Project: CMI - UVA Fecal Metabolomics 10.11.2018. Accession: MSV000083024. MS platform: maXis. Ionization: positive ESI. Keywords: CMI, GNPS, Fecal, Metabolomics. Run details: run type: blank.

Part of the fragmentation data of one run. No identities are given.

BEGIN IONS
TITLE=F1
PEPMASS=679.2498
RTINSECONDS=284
637.5309 6
606.9422 7
591.1526 6
588.4684 7
574.9781 7
574.9119 7
563.4564 10
545.9899 7
510.0317 6
480.8776 7
467.2849 11
418.9577 8
409.1692 6
373.2333 8
368.9253 8
367.1442 6
366.1351 12
366.0368 6
365.8195 6
365.1360 100
358.0278 7
338.1080 12
337.1063 90
331.9626 7
307.0068 6
303.7566 7
270.9596 6
269.9771 6
181.0783 9
171.1170 9
153.0226 9
149.0622 8
118.9951 8
118.0737 7
113.0527 10
104.0204 6
END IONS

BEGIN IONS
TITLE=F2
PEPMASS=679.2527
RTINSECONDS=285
628.3958 5
601.6539 6
572.0232 4
565.9691 4
520.9033 7
485.0847 7
455.0191 4
453.1234 6
436.0919 4
433.8895 5
411.0803 6
408.4292 5
405.0832 6
404.9416 8
366.1347 21
365.1370 100
351.8657 5
338.1070 25
337.1045 35
294.9820 6
267.1144 8
264.9193 8
257.0806 5
254.8249 5
248.9946 6
243.0105 4
242.8895 5
234.9191 4
228.9031 7
204.9171 5
189.1636 6
181.1303 5
164.0789 6
150.0596 9
130.8938 8
120.0515 9
END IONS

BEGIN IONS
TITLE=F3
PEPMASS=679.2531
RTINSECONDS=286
575.1921 7
553.9186 5
553.0698 6
534.9506 6
528.5516 5
485.2142 7
482.7311 5
463.9799 16
428.7903 8
419.1394 5
415.0984 6
396.2218 10
390.0452 5
389.0522 7
367.1487 15
366.1445 25
365.1361 100
365.0481 7
354.9607 7
350.9057 7
339.1117 12
338.1079 19
337.1053 83
321.2464 7
321.1492 8
312.8310 6
305.8336 6
280.9636 5
258.8902 5
250.0491 10
248.9813 8
248.0806 9
227.9506 9
191.0675 8
149.0119 8
136.9300 6
END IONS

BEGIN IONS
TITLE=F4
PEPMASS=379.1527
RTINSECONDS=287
379.1497 100
377.2621 9
377.2090 6
363.1726 7
358.9756 10
354.8161 9
351.1775 5
331.2276 9
325.1324 7
322.9978 6
307.0931 7
304.9641 12
283.0827 7
278.9843 7
270.9747 10
269.8636 8
220.1492 5
214.8655 5
212.0257 8
186.9617 9
160.9955 7
157.0118 13
153.0130 8
150.8577 14
137.0536 4
121.0863 11
101.0617 11
86.1049 13
85.0627 10
END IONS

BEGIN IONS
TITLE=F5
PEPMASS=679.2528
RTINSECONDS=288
588.0235 10
586.5239 12
572.4725 9
553.0406 10
551.1202 10
539.3354 8
538.0588 10
537.8397 11
503.5179 10
502.9896 8
501.8947 9
466.9743 8
459.8190 10
395.0341 8
366.1314 13
365.1380 100
365.0638 9
352.9270 8
342.1684 10
338.1057 10
337.1040 54
317.2131 8
312.9792 9
280.0921 10
275.9504 9
272.1631 14
241.8165 12
239.9068 11
222.9760 10
193.1229 9
173.9983 13
162.9987 9
160.9898 18
149.0570 10
94.9765 9
77.0384 10
END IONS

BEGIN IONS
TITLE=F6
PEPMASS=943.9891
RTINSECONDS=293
943.9955 100
941.8032 22
901.9741 9
878.0298 8
864.0253 13
856.4700 12
823.8892 11
699.0505 10
673.0905 14
663.8577 12
663.3794 11
605.1344 12
575.9858 16
561.9703 8
507.6205 11
491.7149 9
446.7447 10
414.8412 12
414.0096 9
391.9452 12
390.0470 12
355.9767 10
343.9726 8
337.0993 18
319.0611 8
292.9196 13
263.9799 12
239.1744 10
238.0912 13
227.9467 12
221.9685 11
192.0335 8
176.0738 14
160.9884 10
136.9190 13
134.9270 11
END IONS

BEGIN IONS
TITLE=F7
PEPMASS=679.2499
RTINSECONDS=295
651.1171 9
603.4321 8
592.9672 12
579.8047 8
538.8525 9
530.5013 10
528.6538 10
450.9749 8
435.0936 10
433.0789 8
427.9654 13
409.4855 10
408.0566 10
407.0081 11
406.8161 10
393.3585 8
392.8349 10
366.1320 18
365.1321 100
365.0731 10
365.0282 9
350.0913 8
337.1065 75
304.9991 8
263.9395 12
261.0237 8
249.0478 13
243.9924 13
239.0531 12
227.0497 10
215.0273 12
202.1603 9
197.0179 7
179.0009 10
173.0649 8
98.9540 12
END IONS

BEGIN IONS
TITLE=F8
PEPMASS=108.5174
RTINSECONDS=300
105.0366 14
105.0201 10
97.0329 12
96.0080 83
87.0044 100
86.0074 15
84.0177 9
77.9970 4
END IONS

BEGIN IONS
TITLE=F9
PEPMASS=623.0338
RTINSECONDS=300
623.0305 100
558.0239 25
530.5069 17
477.9879 25
475.9948 25
422.4004 16
413.9799 30
393.9666 36
373.9623 17
351.9627 17
349.9622 22
334.9409 22
329.9643 21
289.9395 27
287.9455 29
271.9313 21
269.9397 26
267.9430 40
255.9297 17
254.9255 27
248.9184 18
246.9191 42
245.9360 77
229.9205 50
228.9116 32
227.9289 66
225.9302 28
212.9223 24
210.9193 19
206.9683 25
204.9734 32
193.9535 16
186.9612 32
168.9724 26
165.9452 16
164.9560 21
END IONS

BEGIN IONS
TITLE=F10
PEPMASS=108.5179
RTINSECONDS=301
98.0140 17
96.0089 24
87.0035 100
86.9755 7
86.0115 16
82.9954 14
77.9991 9
END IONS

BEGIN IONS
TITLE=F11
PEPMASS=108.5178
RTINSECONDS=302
105.0160 14
96.0067 28
87.0053 100
86.0055 21
85.0215 21
84.9445 12
82.9969 14
79.0163 6
78.0003 31
77.0344 15
77.0016 19
END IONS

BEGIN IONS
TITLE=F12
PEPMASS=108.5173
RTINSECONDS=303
106.0524 4
105.0143 19
99.0127 10
97.0180 10
96.0106 25
87.0041 100
78.0005 7
END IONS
